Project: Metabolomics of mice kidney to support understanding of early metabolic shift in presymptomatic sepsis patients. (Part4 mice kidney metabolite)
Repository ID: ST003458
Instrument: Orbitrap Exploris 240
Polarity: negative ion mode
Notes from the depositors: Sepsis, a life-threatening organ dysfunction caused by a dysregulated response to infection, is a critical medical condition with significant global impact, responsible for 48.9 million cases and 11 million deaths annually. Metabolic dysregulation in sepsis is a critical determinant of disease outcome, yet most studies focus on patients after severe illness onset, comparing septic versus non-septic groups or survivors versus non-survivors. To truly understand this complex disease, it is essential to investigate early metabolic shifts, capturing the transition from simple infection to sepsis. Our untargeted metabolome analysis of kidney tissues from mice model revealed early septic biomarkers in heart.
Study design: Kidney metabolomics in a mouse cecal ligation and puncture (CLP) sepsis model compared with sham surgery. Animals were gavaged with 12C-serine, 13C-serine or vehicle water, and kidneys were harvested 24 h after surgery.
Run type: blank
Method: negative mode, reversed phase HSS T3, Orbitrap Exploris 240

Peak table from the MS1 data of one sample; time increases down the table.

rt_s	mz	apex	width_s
621	256.868	3.8e4	36
621	218.868	3.6e4	11
621	147.935	3.1e4	7
621	84.991	3.0e4	11
622	346.863	5.4e4	271
622	417.848	3.6e4	6
622	290.890	3.3e4	7
622	520.910	2.9e4	24
622	388.889	2.6e4	10
623	223.951	5.0e4	18
623	262.858	4.6e4	18
623	202.929	4.1e4	31
623	100.953	3.5e4	6
623	579.812	3.5e4	25
623	679.704	2.9e4	9
623	343.894	2.7e4	5
623	305.860	4.3e4	57
623	135.895	3.8e4	9
623	619.767	3.7e4	18
623	454.135	3.4e4	6
623	378.845	3.0e4	4
623	321.872	2.9e4	8
623	556.719	2.9e4	5
623	147.939	2.9e4	13
624	411.881	5.9e4	140
624	349.903	3.8e4	30
624	102.957	2.6e4	14
625	233.890	3.9e4	9
625	324.835	3.0e4	11
625	257.919	4.9e4	5
625	327.831	3.8e4	24
625	197.808	3.5e4	29
625	444.182	3.0e4	5
625	195.855	2.9e4	7
626	425.170	5.2e4	88
626	130.984	3.9e4	13
626	297.864	3.9e4	23
626	437.814	3.6e4	7
626	306.908	3.1e4	11
626	246.908	2.9e4	7
